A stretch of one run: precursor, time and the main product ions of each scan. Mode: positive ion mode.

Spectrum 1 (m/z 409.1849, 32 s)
strong (>30%): 407.1866 409.1844
medium (5-30%): 349.1764
weak (<5%): 89.1075 95.0877 137.1361 178.1204 192.8648 201.0480 205.0108 221.1010 234.0808 237.1211 239.0131 256.0144 265.1644 277.0954 291.0011 301.9741 325.7603 327.2188 350.1860 357.0758 362.8828 373.2259 389.2283 400.0005 407.0971

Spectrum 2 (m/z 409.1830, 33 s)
strong (>30%): 407.1880 409.1829
medium (5-30%): 349.1816
weak (<5%): 83.0856 109.0990 116.9849 123.0207 133.0183 136.9550 192.0061 194.0850 199.1301 205.0607 206.9488 233.0663 251.0852 252.0739 262.1062 266.1423 271.2455 329.1182 330.0365 339.2137 341.2314 350.1799 351.1867 355.9823 357.0957

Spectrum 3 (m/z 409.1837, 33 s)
strong (>30%): 407.1889 409.1845
weak (<5%): 82.0656 84.0803 89.1067 99.9607 136.0754 154.8971 172.1410 183.0124 239.0380 240.0424 263.1109 265.9438 288.1595 296.8814 327.8359 334.2028 337.2213 344.1750 349.1802 350.1862 351.1863 365.1509 405.2786 406.8104 407.0961 407.4648

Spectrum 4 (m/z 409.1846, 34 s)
strong (>30%): 407.1882 409.1856
medium (5-30%): 349.1819
weak (<5%): 84.0811 96.0654 103.9538 124.0857 133.1048 177.1087 177.1325 180.1232 181.0378 189.0031 205.0924 214.8354 234.9128 238.0371 266.9026 269.0319 277.1548 278.0047 290.9220 323.0805 338.8270 339.2199 350.1846 361.1281 407.1299

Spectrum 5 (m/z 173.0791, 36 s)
strong (>30%): 173.0806
medium (5-30%): 84.9612 86.1006 104.0063 122.0222 127.0511 130.9680 131.9495 132.1057 143.9587 148.9755 149.9408 150.0105 159.0638 171.0212

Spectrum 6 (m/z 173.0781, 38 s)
strong (>30%): 173.0799
medium (5-30%): 84.0808 84.9574 111.9830 116.0707 116.9349 122.0167 128.1019 131.1182 131.9281 132.0089 133.0058 136.9279 143.9962 146.0587 146.9457 150.0116

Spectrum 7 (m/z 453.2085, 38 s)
strong (>30%): 451.2139 453.2081
weak (<5%): 82.9437 110.1042 111.0415 130.0447 166.9795 175.1036 178.0850 179.0296 189.1138 254.0352 254.1062 255.8795 285.9489 289.0094 301.9131 322.3948 339.2163 355.1278 358.0174 393.2114 409.3535 410.2188 419.1448 422.1574 449.3224 451.1291

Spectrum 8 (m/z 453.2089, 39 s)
strong (>30%): 451.2145 453.2093
weak (<5%): 127.0395 131.0777 159.0260 163.0295 167.9518 193.0912 228.1258 243.0219 251.1286 256.0668 257.0312 277.0894 284.1018 298.9287 316.0212 334.3040 335.0582 359.4313 361.7690 385.1602 393.2145 410.1414 411.8173 412.9458 417.2834 449.2518

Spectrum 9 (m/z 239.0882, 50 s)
strong (>30%): 239.0900
medium (5-30%): 84.9564 107.0482 131.0001 133.0799 134.0952 168.9147 177.0840 179.1629 215.9261

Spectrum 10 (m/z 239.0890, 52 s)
strong (>30%): 239.0900
medium (5-30%): 89.0575 95.0843 114.0891 135.9464 148.9758 150.9199 177.0202 177.1154 186.9325 189.1511 199.9206 205.0496

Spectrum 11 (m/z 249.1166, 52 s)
strong (>30%): 249.1176
medium (5-30%): 122.0443 132.9702 135.0760 145.0058 163.0268 169.1567 181.0419 182.0454 188.1098 203.9339 204.0940 207.0606 210.8000 224.9046 224.9622 225.0641 226.9570 227.1049 231.0609 233.0744 238.9307 243.1064 245.1091

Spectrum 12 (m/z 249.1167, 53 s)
strong (>30%): 249.1180
medium (5-30%): 112.9915 146.0978 148.0568 151.0900 161.0665 163.0273 176.9822 179.0020 184.1078 199.0490 203.8836 203.9416 207.0552 208.0539 209.0616 211.9529 216.9769 219.0848 226.0614 231.0545

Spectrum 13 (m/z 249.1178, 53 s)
strong (>30%): 249.1180
medium (5-30%): 139.0522 161.0102 163.0261 178.9562 179.0212 181.0373 205.0394 207.0531 220.0026 222.0282

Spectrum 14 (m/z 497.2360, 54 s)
strong (>30%): 495.2413 497.2349
medium (5-30%): 437.2340
weak (<5%): 126.0206 126.9848 132.9535 163.9727 168.1027 194.9780 204.0855 204.9342 229.0291 286.8627 338.8281 346.3742 348.1868 353.2050 365.9614 400.7299 412.6945 417.7623 430.5091 430.7285 433.8120 438.2307 440.1337 477.8095 487.7083

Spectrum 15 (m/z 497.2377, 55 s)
strong (>30%): 495.2422 497.2347
medium (5-30%): 437.2358
weak (<5%): 122.0360 123.0431 142.9790 171.0267 175.1543 197.0071 236.9794 267.8117 306.7995 316.8039 335.8381 337.0892 338.7873 345.7426 356.2260 359.0003 383.8281 393.2045 407.9630 438.2357 439.2423 439.9547 466.2537 476.8806 495.1491

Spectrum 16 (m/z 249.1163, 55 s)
strong (>30%): 249.1167
medium (5-30%): 87.0477 95.0861 157.9057 161.0681 188.9893 189.0512 208.9450 227.1051 233.0712
weak (<5%): 206.0573

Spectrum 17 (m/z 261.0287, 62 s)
strong (>30%): 102.9720 134.9884 218.1132 219.0192 233.0687 237.0111 259.1278 261.0314
medium (5-30%): 131.9723

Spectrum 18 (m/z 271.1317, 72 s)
strong (>30%): 271.1292
medium (5-30%): 100.9906 119.0018 119.0825 123.1144 126.0447 131.9720 183.0402 186.9308 189.0455 203.9898 207.0533 208.0582 219.1259 224.1294 225.0655 234.0728 238.9024 243.8823 247.0292 247.1407 247.2301 251.0788 252.0895 269.2065

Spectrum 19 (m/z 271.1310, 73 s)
strong (>30%): 271.1321
medium (5-30%): 145.1363 163.1490 183.0475 194.1612 195.0517 207.0521 213.1175 217.0183 224.0860 231.0435 236.1732 243.9997 247.0198 251.0820
weak (<5%): 105.0317 161.0623 178.9957 233.0706

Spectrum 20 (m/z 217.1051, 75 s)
strong (>30%): 217.1022
medium (5-30%): 194.9433 194.9977 199.0982

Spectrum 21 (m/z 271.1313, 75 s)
strong (>30%): 271.1289
medium (5-30%): 84.9609 125.0360 128.0601 139.9843 148.0603 150.9735 169.1590 169.9301 207.0511 230.0664 233.0681 247.0091 251.1732 264.9160 265.0262 266.9052

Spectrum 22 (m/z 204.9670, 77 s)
strong (>30%): 108.9597 163.9413 172.0524 178.1207 187.9603 196.1301
medium (5-30%): 203.1543

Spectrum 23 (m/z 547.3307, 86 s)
strong (>30%): 89.0605 133.0878
medium (5-30%): 86.0961 86.9682 87.0420 151.0930 176.0553 177.1110 178.1063 198.0032 240.9339 246.1640 332.7982 344.0791 415.2448 445.7975 453.9834 457.9548 466.3203 489.3866 501.3864 503.3557 518.6509 519.9993 522.1273 528.8803 532.9233 547.3318

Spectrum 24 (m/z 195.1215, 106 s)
strong (>30%): 135.0431
medium (5-30%): 133.0835 169.9310 170.9667 182.7773 195.1214

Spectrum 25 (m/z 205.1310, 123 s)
strong (>30%): 205.1331
medium (5-30%): 97.9932 114.9728 162.9699 169.1485 178.1178 181.9486 187.0197 192.0792 196.1302

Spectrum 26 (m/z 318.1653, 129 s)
strong (>30%): 318.1641
medium (5-30%): 80.0524 120.0497 133.0824 136.0647 137.1359 149.0414 149.0610 163.0342 171.0592 214.1154 215.9303 279.9052 282.9693 292.1316 305.9003 316.1604 316.6617
weak (<5%): 151.9371 210.0537 222.8460 237.0580 244.0961 255.1418 265.1626 281.8880 293.2870 295.1879

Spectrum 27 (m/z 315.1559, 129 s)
strong (>30%): 315.1568
medium (5-30%): 89.0572 100.0253 109.1030 126.0423 133.0845 145.0139 163.0270 164.0307 166.0963 179.0207 183.0770 192.9217 194.9869 206.0928 220.8495 225.0709 227.1051 251.0780 268.8699 270.1096 273.8800 277.0881 286.8836 288.1596 291.7964 305.6699 309.8934

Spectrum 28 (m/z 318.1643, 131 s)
strong (>30%): 318.1647
medium (5-30%): 80.0558 191.9218 205.1011 255.2473
weak (<5%): 87.0431 89.0567 107.0333 133.0331 136.9559 139.0102 155.0967 174.0921 208.0511 210.9203 227.0133 232.1041 252.0498 254.9407 264.9138 286.8600 303.8113 316.1575 316.1910 316.6610

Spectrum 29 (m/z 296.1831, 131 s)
strong (>30%): 80.0533 87.0427 133.0874 134.0905
medium (5-30%): 89.0593 90.0618 102.0685 103.0742 122.0740 137.0565 146.0930 151.9410 155.0957 158.9696 167.9351 177.1110 195.7806 257.2440 272.8482 275.8539 279.2303 280.1059

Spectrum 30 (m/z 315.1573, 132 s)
strong (>30%): 81.0657 133.0844 139.0477 142.0386 145.0102 181.0354 183.0815 189.0296 206.9503 207.0547 216.8330 238.0798 248.9391 250.1368 266.1005 266.9117 275.1125 289.9590 291.9010
medium (5-30%): 105.0704 139.0952 163.0289 178.1192 210.9218 225.0675 302.9319 311.8361 313.0201

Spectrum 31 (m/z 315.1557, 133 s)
strong (>30%): 315.1555
medium (5-30%): 84.0776 90.9469 105.0198 133.0974 142.9953 161.0613 163.0281 182.0835 201.0489 205.0410 207.0542 214.0250 233.0699 241.0027 251.0833 252.0818 260.0514 263.0712 266.9099 267.9157 277.1007 291.0247 293.9002 299.1748 308.8541 312.1222 313.2381

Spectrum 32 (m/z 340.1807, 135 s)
strong (>30%): 340.1796
medium (5-30%): 80.0547 133.0872 150.0945 155.1010 166.0872 261.8854 293.8784 336.8530 338.1692
weak (<5%): 89.0570 93.0695 116.0501 125.0864 128.9624 151.9366 193.1145 196.0155 242.9619 269.0705 272.9876 276.1315 285.1219 292.8905 298.1107 299.8922 310.1953 338.2149

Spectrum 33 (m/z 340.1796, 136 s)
strong (>30%): 340.1789
medium (5-30%): 89.0597 133.0882 338.1769
weak (<5%): 111.1150 131.0743 155.0974 166.0905 177.1143 188.1061 195.1187 199.9826 212.9879 215.0780 219.1205 221.1369 223.0959 225.0653 227.0783 237.0948 273.1421 297.0834 298.8822 303.3089 323.8693 327.9422 330.4026 337.6771

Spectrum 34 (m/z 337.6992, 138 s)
strong (>30%): 89.0597 133.0842 163.0248 177.1095 207.0545 218.0992 225.0634 233.0670 277.0950
medium (5-30%): 80.0545 93.0710 100.9919 123.0837 124.0751 125.0578 144.0823 145.0156 147.0680 151.0702 161.0637 166.0900 181.0392 208.0583 240.8443 251.0786 270.8374 315.1619 321.1143

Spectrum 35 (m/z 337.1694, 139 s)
strong (>30%): 337.1704
medium (5-30%): 89.0594 133.0835 134.0917 144.0755 166.0889 177.1129 197.1294 207.0531 218.0987 233.0621 251.0751 265.1582 277.1108 286.9428
weak (<5%): 92.9651 95.0505 129.0382 147.0710 155.0999 188.1057 234.1928 254.0495 301.9113 305.1519 315.1008 315.6571 316.8450

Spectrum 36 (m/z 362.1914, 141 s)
strong (>30%): 362.1917
medium (5-30%): 89.0588 133.0831 359.6821 360.1939
weak (<5%): 87.0460 90.0596 121.0067 125.0329 130.0619 131.0686 144.0770 153.0188 159.1166 181.0498 208.0597 210.1147 217.1010 219.0766 219.1079 232.9811 239.8459 277.1007 310.0876 322.9144 332.1987 344.1904 360.2477

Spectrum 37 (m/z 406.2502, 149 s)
strong (>30%): 89.0596 133.0867
medium (5-30%): 80.0541 87.0446 90.0626 102.0665 121.0830 124.0790 155.0989 177.1106 189.1165 221.1365 404.2052
weak (<5%): 97.0983 131.0688 144.0753 168.1136 175.0827 188.1063 193.0507 195.1209 199.0655 287.1303 299.1317 377.3139 382.1899 393.2070 397.8595

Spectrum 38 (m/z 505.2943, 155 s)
strong (>30%): 89.0583 133.0864 144.0743 177.1105
medium (5-30%): 87.0430 103.0400 117.0912 124.0809 151.0819 155.0963 164.1030 166.0890 168.1088 175.0949 188.1027 191.0947 200.0312 210.1096 232.1264 283.1712 481.2545 503.2568
weak (<5%): 80.0534 111.0807 227.0862 309.1856 366.0228 371.2427

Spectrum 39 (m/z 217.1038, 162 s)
strong (>30%): 217.1048
medium (5-30%): 133.9261 135.0798 144.0409 166.9486 189.0953 198.1107 199.1886 212.9501

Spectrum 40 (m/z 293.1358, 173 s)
strong (>30%): 233.1095 293.1347
medium (5-30%): 81.0666 95.0538 120.0803 121.0835 136.0783 159.1107 175.1164 176.1483 177.0656 181.0423 192.1426 199.1653 202.1073 209.0475 210.1193 219.1426 231.1333 234.1190 237.8897 242.1342 245.9321 248.1713 249.1404 262.0985 291.1555
weak (<5%): 171.0973

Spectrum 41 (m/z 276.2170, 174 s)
strong (>30%): 87.0435 276.2143
medium (5-30%): 95.0459 125.0515 131.0679 135.0432 143.0755 147.1222 155.1420 180.0973 190.1769 215.1408 228.1833 231.9517 233.1516 234.9580 245.0984 257.1336 258.0885 259.1290 274.2686
weak (<5%): 105.0722

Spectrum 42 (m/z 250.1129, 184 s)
strong (>30%): 182.0504 250.1153
medium (5-30%): 107.0843 125.0035 134.0468 140.0283 167.0247 183.0473 185.0895 194.0476
weak (<5%): 85.0650 98.9727 151.0121 155.0623

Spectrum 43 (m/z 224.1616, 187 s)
strong (>30%): 201.1271 224.1651
medium (5-30%): 119.0836 133.0647 151.0789 185.8343 189.1372 207.1745 219.1282

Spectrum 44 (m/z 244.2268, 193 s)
strong (>30%): 226.2141 244.2251
medium (5-30%): 100.0761 118.0831 132.0812 138.0612
weak (<5%): 86.0634 124.0874 188.9747 196.2051 227.2278 228.8755

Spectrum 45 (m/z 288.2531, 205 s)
strong (>30%): 288.2550
medium (5-30%): 84.9842 85.0637 88.0769 89.0811 107.0846 129.0679 145.0918 155.0622 242.1719 242.2507 243.2357
weak (<5%): 147.0982 150.0862

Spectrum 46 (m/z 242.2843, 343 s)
strong (>30%): 242.2854
medium (5-30%): 85.1011
weak (<5%): 176.0908 183.1465

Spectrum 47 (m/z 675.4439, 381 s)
strong (>30%): 673.4485 675.4446
weak (<5%): 117.0892 135.1195 144.0947 171.1264 174.0895 191.1366 294.7400 313.1922 319.2926 363.1544 364.1707 367.1913 391.1428 407.2151 490.3445 495.4033 536.5369 537.4894 537.5435 586.4076 615.4425 620.3671 667.9702 672.8809 673.3446 673.6211

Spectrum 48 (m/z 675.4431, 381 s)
strong (>30%): 675.4434
medium (5-30%): 536.5407 673.4459
weak (<5%): 81.0309 99.0799 117.0913 118.0931 121.1008 137.1080 175.1349 280.2985 284.0294 311.2995 345.1573 363.1679 431.3905 518.5310 537.4949 537.5400 538.4982 672.4594

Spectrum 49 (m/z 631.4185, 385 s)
strong (>30%): 629.4232 631.4185
weak (<5%): 83.0828 99.0425 108.0762 133.0841 153.1072 214.1584 292.2434 293.2636 330.2276 333.3218 345.1542 347.1090 359.2439 363.1652 403.3560 416.3258 417.3081 487.4454 523.4473 540.4471 568.4247 568.6207 571.4260 585.4092 590.2931 629.3437

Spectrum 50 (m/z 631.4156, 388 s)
strong (>30%): 629.4253 631.4153
medium (5-30%): 117.0933 135.1171 284.1490 311.2917 568.4219
weak (<5%): 87.0453 115.0553 133.0958 146.1100 155.0772 156.1040 182.0848 183.0835 183.1094 211.1556 279.2311 310.2427 323.2608 349.2643 371.3186 400.2298 428.9990 456.2848 563.9267 571.4266 628.6000

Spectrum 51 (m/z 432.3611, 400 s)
strong (>30%): 151.0762 414.3494
medium (5-30%): 122.0752 123.0811 150.0683 152.0784 163.0745 191.1063 415.3523
weak (<5%): 95.0851 98.9852 107.0505 109.1025 121.0637 123.1154 125.1267 135.0813 137.0610 137.1327 159.0816 165.0934 176.0833 177.0878 203.1025 205.1234 283.2634 413.3435 432.3628

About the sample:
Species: Homo sapiens
Mass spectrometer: maXis
This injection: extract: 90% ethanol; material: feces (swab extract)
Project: AMG 500 09202016
